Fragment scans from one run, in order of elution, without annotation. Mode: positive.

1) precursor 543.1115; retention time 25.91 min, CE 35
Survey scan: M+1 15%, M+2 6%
233.087|6 291.234|1 309.107|11 319.172|6 336.099|12 337.120|100 395.180|1 412.089|15 413.063|83 467.067|1 524.350|3 525.289|15

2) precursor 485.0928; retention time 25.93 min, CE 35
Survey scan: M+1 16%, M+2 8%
337.093|3 355.100|100 467.183|7

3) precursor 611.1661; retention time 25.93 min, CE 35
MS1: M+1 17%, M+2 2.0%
319.063|25 429.187|2 449.179|100 481.162|8 592.996|5

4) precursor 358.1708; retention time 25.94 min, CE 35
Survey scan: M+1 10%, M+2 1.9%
160.979|3 179.054|5 187.232|3 209.151|5 225.924|6 262.124|26 263.275|6 276.739|2 294.283|21 294.963|80 312.267|5 322.011|3 326.120|3 330.283|4 339.770|15 340.791|100 348.816|12

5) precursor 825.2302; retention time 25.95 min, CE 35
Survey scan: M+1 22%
325.227|59 628.429|100 645.003|67

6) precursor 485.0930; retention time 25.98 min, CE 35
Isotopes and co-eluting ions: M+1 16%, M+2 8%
337.147|4 355.080|100 467.142|8

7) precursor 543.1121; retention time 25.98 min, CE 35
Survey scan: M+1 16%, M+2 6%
233.153|4 309.073|8 310.160|2 319.126|4 337.050|100 338.051|15 413.069|92 414.110|14 467.169|1 525.204|13 526.269|3

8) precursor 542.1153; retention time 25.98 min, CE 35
232.077|4 233.084|6 308.134|11 309.125|7 318.188|3 319.163|5 335.152|6 336.077|100 337.047|60 394.060|2 411.373|18 412.115|97 413.182|24 466.113|2 523.353|4 524.294|20

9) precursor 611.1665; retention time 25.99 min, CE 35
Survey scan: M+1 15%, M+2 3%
319.148|20 429.059|1 449.192|100 481.094|9 593.255|3

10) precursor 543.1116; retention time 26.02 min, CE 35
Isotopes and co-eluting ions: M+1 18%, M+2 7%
233.139|5 309.138|9 319.159|4 337.113|100 338.109|6 413.105|89 414.093|5 525.217|13 526.184|1

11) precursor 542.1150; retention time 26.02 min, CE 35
232.063|4 233.093|5 308.077|9 309.147|7 318.093|3 319.151|4 336.039|95 337.077|61 412.089|100 413.086|25 466.216|1 524.167|19

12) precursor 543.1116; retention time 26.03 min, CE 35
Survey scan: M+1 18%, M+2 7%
233.113|5 234.119|2 235.076|3 309.060|4 310.068|7 311.076|11 319.171|3 320.205|3 321.108|5 337.077|52 338.079|73 339.085|100 413.111|32 414.147|88 415.099|80 468.121|1 526.140|15 527.301|15

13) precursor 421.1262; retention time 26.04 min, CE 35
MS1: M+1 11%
139.005|7 156.918|100 245.169|2 375.353|2 403.247|6 411.487|2

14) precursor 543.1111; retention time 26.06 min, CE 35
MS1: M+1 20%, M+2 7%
233.180|4 309.098|9 319.120|4 337.085|100 338.109|8 395.110|1 413.103|93 414.075|8 525.195|13 526.184|1

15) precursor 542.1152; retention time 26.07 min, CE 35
232.128|3 233.143|5 308.043|10 309.156|6 318.054|3 319.193|4 336.052|96 337.038|57 394.091|1 412.046|100 413.141|24 466.197|1 524.171|18

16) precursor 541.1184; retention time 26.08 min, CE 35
335.193|100 336.147|80 377.158|76 411.394|66

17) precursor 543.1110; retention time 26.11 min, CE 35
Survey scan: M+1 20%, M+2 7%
183.096|1 233.047|6 234.097|3 235.067|4 309.053|4 310.071|6 311.069|11 319.214|2 320.101|2 321.128|6 337.042|42 338.057|65 339.146|100 413.109|24 414.156|76 415.096|77 526.204|11 527.264|15

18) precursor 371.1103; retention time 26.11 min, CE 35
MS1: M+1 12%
163.033|3 191.067|3 208.983|100 226.191|2 250.996|1 334.653|1 352.232|2 353.100|8 361.989|2 364.679|1

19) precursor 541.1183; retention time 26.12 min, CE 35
335.966|78 396.165|25 411.137|61 412.330|100 522.461|41 523.333|45

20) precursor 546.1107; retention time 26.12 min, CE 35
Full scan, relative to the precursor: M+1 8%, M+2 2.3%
233.118|2 235.011|3 310.231|1 311.046|6 312.112|1 321.152|3 337.062|10 338.175|14 339.070|79 340.062|15 397.148|1 413.155|5 414.999|100 416.079|14 469.150|2 527.178|12 528.246|3

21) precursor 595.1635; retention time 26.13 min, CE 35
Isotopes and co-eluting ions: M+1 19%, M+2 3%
171.070|3 333.292|4 357.193|6 375.192|49 401.177|15 419.177|100 433.463|2 509.287|3 533.219|7 551.349|43 577.225|15

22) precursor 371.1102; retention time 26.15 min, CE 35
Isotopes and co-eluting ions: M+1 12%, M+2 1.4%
163.148|2 191.047|5 205.225|1 209.046|100 225.005|1 239.214|2 255.028|1 283.260|3 325.308|2 353.140|8 355.137|3 362.299|3

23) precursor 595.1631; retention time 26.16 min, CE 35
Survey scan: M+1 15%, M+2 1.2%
171.118|1 333.203|3 339.140|1 357.280|8 375.268|47 401.258|9 419.225|100 431.176|1 433.214|2 509.277|2 533.218|5 551.315|31 577.266|16

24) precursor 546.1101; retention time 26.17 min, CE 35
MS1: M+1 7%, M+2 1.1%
233.127|3 235.043|2 311.173|8 312.157|1 321.085|3 337.083|12 338.201|12 339.049|84 340.109|15 413.124|6 414.097|10 415.068|100 416.132|15 527.179|15 528.241|3

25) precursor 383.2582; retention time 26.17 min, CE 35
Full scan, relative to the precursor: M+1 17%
112.974|5 117.018|3 131.029|17 189.092|1 235.148|7 249.230|2 253.113|4 293.107|4 307.187|100 311.221|3 325.287|3 365.272|44

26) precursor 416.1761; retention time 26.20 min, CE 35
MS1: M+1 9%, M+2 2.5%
162.808|4 209.049|1 214.979|1 222.922|2 303.035|2 320.349|3 320.985|41 338.909|100 356.121|2 370.164|2 371.251|2 397.177|2 398.179|4 398.881|10

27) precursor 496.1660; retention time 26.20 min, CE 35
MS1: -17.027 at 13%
162.839|15 207.163|18 231.113|8 249.155|7 267.105|48 279.025|5 303.043|36 317.160|6 320.936|100 338.970|40 348.180|8 356.188|33 366.350|6 405.233|6 406.187|6 425.118|7 477.557|6 478.664|8

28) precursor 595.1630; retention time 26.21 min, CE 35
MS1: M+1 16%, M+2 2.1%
170.942|4 279.326|1 315.388|1 333.191|4 339.079|2 357.315|9 375.297|53 401.182|10 419.307|100 433.385|2 509.281|6 515.864|2 533.241|9 551.336|45 577.236|16 586.029|1

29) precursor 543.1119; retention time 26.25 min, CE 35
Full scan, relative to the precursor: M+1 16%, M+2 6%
233.121|6 308.209|2 309.161|10 319.149|4 336.193|14 337.065|100 338.124|1 412.263|21 413.115|72 467.179|2 478.017|1 524.346|4 525.213|12

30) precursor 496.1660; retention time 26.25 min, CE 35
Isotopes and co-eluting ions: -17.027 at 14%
163.031|18 207.105|15 231.144|6 249.158|6 265.157|9 267.088|60 303.043|39 319.840|13 320.924|100 322.896|5 338.910|54 356.111|44 382.779|7 405.327|8 431.444|5 443.043|6 477.414|7 478.970|4

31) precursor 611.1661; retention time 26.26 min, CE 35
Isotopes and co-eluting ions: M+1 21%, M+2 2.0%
319.167|13 320.053|16 430.236|1 449.167|41 450.246|100 459.389|2 480.429|1 481.256|4 482.196|8 536.260|1 576.442|2 593.201|2 594.288|4

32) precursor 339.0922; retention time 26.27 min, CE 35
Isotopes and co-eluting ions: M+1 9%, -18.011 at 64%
144.986|5 158.905|9 162.985|22 199.128|4 219.130|3 247.098|13 261.082|3 273.949|3 275.184|6 293.145|22 293.921|7 297.351|4 298.041|4 302.985|10 310.808|5 315.739|4 320.895|100 329.186|5

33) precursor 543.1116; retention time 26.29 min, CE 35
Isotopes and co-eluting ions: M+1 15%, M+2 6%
233.080|6 308.239|1 309.135|12 319.224|5 336.238|19 337.046|100 338.086|1 395.160|1 412.102|16 413.096|81 478.326|2 524.408|3 525.278|12

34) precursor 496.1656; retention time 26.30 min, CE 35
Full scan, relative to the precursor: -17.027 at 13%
145.039|8 158.886|4 162.949|22 176.998|4 207.027|13 248.946|4 265.193|8 267.101|45 302.940|49 317.380|4 319.356|5 320.849|100 338.988|46 356.191|30 382.937|4 405.207|4 477.871|5 478.715|8

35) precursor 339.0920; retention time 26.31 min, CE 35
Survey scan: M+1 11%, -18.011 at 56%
162.934|20 177.091|3 201.851|2 205.174|3 236.833|3 247.136|7 260.116|2 261.321|4 273.727|3 274.999|9 293.240|22 303.258|15 309.678|6 315.659|3 320.203|4 321.010|100 327.818|4 330.352|8

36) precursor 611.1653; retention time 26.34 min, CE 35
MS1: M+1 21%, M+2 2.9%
319.057|27 449.093|100 481.074|9 535.209|1 593.248|3

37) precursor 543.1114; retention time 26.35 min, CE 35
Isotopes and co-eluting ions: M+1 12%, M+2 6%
233.106|7 309.145|10 319.190|4 336.260|16 337.044|100 337.996|2 395.209|1 412.103|14 413.072|78 477.859|6 524.341|3 525.299|12

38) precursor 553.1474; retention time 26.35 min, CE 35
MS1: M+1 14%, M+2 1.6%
171.036|5 261.100|10 391.156|100 423.214|2 489.072|1 535.207|6

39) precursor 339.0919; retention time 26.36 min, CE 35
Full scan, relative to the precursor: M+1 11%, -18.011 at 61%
145.109|3 162.943|3 177.059|6 247.165|6 248.956|7 260.754|9 262.931|7 272.260|7 278.986|6 292.845|8 294.125|6 298.027|5 304.347|3 308.947|7 310.900|3 321.011|100 322.053|3 329.149|10

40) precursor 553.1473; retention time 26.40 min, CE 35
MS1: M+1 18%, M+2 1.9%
170.952|6 261.082|9 390.408|12 391.152|100 423.155|2 469.122|1 507.232|1 517.259|2 535.239|5

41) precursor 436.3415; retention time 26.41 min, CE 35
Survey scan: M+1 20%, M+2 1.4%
148.949|2 167.047|2 276.208|2 278.868|2 306.362|2 316.172|4 334.153|2 355.025|2 364.273|1 369.166|2 390.997|100 391.755|5 392.374|4 397.852|2 408.852|2 414.739|2 418.415|1 419.275|1

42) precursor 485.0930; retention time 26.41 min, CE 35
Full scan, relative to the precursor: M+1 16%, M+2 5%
309.111|2 323.034|1 337.224|1 354.098|4 355.167|100 356.346|1 420.099|4 427.484|1 467.301|8

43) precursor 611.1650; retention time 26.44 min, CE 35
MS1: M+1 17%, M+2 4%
215.165|1 319.145|29 429.169|1 431.296|1 448.266|4 449.219|100 481.091|5 495.035|1 562.518|1 575.382|2 592.530|2 593.338|5

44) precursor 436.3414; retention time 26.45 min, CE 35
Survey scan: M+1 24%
189.047|1 254.095|1 277.051|1 279.172|1 306.188|1 356.208|2 370.945|5 371.835|1 379.351|2 391.121|100 395.216|2 418.227|4

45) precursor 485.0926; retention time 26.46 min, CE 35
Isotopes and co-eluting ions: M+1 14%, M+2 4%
315.235|1 337.336|3 355.204|100 420.251|2 467.243|8

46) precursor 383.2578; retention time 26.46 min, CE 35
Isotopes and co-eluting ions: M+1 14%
113.014|4 131.038|17 221.095|2 235.082|14 248.955|3 253.033|14 307.193|100 337.185|1 339.032|1 342.193|1 347.231|4 365.308|41 371.247|2

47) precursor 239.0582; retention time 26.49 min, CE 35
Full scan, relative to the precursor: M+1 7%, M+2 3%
82.931|2 100.969|6 132.963|5 150.953|2 193.087|3 203.079|1 220.957|100

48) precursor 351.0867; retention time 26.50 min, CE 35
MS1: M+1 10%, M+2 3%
170.991|12 188.948|100 333.234|2

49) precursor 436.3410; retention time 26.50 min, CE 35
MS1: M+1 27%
148.936|2 166.864|1 180.159|2 222.093|1 253.041|1 287.062|1 304.196|1 306.161|3 306.834|1 333.218|1 354.372|1 360.204|1 377.317|1 391.092|100 406.029|3 418.265|4 419.207|4

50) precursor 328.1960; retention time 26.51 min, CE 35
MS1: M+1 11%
98.997|3 120.958|100 133.123|3 183.142|10 216.131|4 226.128|3 242.153|3 254.217|4 265.008|4 265.981|7 284.152|3 287.017|55 296.039|7 304.901|4 310.183|54 312.168|3 315.696|9 319.184|4

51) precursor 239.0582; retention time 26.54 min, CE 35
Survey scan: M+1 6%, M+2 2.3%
82.893|2 100.938|5 132.988|6 150.891|2 193.065|2 203.020|1 221.002|100

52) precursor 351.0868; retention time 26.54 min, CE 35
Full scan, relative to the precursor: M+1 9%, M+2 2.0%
171.029|12 188.954|100 333.157|2

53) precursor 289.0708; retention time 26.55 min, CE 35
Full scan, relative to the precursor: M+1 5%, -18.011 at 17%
156.035|2 156.938|100 271.141|6 279.969|1

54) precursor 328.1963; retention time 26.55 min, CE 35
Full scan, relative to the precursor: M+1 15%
120.954|100 144.959|4 178.106|6 184.094|7 229.143|4 232.238|3 233.949|6 246.173|5 267.020|4 270.159|5 287.027|13 290.879|5 292.694|5 298.239|4 304.960|6 307.201|4 310.113|44 310.748|10

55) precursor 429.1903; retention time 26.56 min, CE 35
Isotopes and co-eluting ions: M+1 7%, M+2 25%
214.008|2 215.136|100 295.122|4 313.250|25 353.158|3 359.172|2 367.043|1 382.980|1 393.056|2 399.257|1 411.183|11 422.430|1

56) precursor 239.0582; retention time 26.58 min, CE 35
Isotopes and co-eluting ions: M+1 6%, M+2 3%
100.974|5 132.951|5 150.945|2 193.106|2 221.016|100

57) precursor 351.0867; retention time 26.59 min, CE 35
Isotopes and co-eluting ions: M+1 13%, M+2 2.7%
170.940|13 188.927|100 333.084|1

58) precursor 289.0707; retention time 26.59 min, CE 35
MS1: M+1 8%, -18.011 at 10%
155.908|2 156.972|100 185.044|1 271.112|6

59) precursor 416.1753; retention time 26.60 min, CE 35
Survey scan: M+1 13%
215.098|10 222.961|7 240.171|4 282.198|4 303.186|4 320.843|73 336.288|4 338.345|32 339.011|100 340.089|3 355.985|7 369.997|8 389.195|5 396.165|3 398.420|21 399.105|15 406.861|12 407.467|4

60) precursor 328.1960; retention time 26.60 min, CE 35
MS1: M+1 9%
121.007|100 132.883|5 164.187|3 183.887|4 187.080|2 234.136|3 236.990|3 243.003|4 252.058|4 270.326|3 271.278|9 278.179|3 281.928|4 283.115|8 286.102|3 286.977|16 310.140|45 319.261|8

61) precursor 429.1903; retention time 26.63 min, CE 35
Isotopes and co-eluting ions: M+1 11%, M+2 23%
215.120|100 267.223|1 295.299|4 299.255|1 313.210|20 328.846|1 353.229|3 411.292|13

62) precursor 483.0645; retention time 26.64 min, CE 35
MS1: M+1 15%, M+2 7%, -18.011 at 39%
277.119|5 285.084|13 298.998|9 321.297|17 325.142|13 334.909|8 338.857|5 367.203|18 393.411|7 409.959|10 417.905|8 419.479|5 437.373|7 445.029|9 447.180|5 451.087|14 465.254|100 474.466|8

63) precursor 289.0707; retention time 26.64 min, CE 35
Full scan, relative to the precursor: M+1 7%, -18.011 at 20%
156.974|100 161.111|1 184.898|2 225.155|2 246.157|1 253.089|1 271.100|12 280.177|2

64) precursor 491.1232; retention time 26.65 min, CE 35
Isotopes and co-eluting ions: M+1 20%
162.927|1 215.044|2 265.058|2 342.176|2 343.113|100 361.100|14 375.312|2 415.219|13 472.524|1 473.200|4

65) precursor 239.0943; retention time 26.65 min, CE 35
82.883|1 100.968|6 132.928|5 150.850|2 193.110|2 203.109|1 220.994|100

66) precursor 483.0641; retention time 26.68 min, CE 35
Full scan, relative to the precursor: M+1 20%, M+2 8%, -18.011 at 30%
284.942|3 303.258|3 335.156|5 367.392|7 383.125|11 397.094|15 418.379|5 439.218|5 461.801|6 464.570|27 465.236|100

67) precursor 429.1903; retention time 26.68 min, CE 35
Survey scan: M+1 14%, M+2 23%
214.064|7 215.093|100 267.234|2 295.208|4 299.307|1 313.207|28 341.203|2 353.211|4 362.132|1 369.204|2 371.164|1 393.183|2 402.874|1 411.195|17 418.089|1 420.443|2

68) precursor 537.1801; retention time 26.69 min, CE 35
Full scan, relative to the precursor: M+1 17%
247.224|16 249.213|16 313.222|16 321.200|25 339.235|23 341.277|15 343.174|16 357.348|18 375.304|35 407.211|69 419.358|13 435.489|37 447.355|25 448.416|15 493.493|25 519.217|100 520.241|19

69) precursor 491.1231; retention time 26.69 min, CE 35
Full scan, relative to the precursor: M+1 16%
264.889|2 325.262|2 342.093|4 343.187|100 361.155|20 391.037|2 415.224|11 441.170|2 473.149|5 482.428|1

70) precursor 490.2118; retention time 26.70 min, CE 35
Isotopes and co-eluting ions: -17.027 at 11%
265.091|23 324.381|5 327.946|11 342.079|100 343.181|25 360.192|8 361.252|6 391.189|9 402.692|6 410.112|8 413.211|5 414.255|16 415.367|5 428.277|6 446.347|6 467.759|5 478.852|12 481.017|10

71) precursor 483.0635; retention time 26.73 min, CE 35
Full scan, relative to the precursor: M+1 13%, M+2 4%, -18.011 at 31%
205.192|5 214.951|7 319.149|6 337.122|5 354.207|6 362.216|13 367.359|8 379.977|6 383.448|5 399.316|6 418.270|6 420.868|7 426.692|7 436.492|8 437.356|13 447.246|6 463.867|8 465.197|100

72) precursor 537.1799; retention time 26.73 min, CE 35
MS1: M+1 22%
185.184|37 243.129|18 269.249|24 281.080|22 289.287|20 320.897|38 325.189|17 327.086|18 375.134|33 407.151|83 421.239|23 424.335|22 460.837|18 472.739|18 484.441|36 518.250|37 519.129|100 519.901|81

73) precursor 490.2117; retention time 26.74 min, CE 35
232.191|6 265.159|64 294.911|16 342.167|100 343.169|77 345.898|7 359.338|13 360.280|15 405.743|9 407.753|6 412.062|9 427.032|15 429.457|31 431.023|16 444.329|17 445.434|18 472.316|36

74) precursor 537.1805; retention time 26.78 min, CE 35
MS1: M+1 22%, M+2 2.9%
285.082|14 325.230|10 339.004|53 353.969|16 361.282|15 375.152|33 389.361|15 407.088|100 455.045|10 461.892|15 471.422|17 493.368|10 518.914|95 519.595|25

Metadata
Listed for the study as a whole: Petroselinum crispum, blank sample
Acquired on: LTQ-FT (Thermo Fisher Scientific)
Sample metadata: treatment: cultivation shelf grown, 15N labeled; tissue: root; cultivar: Paramount; organism: Petroselinum crispum
Study: LC-MS analysis of parsley
Accession: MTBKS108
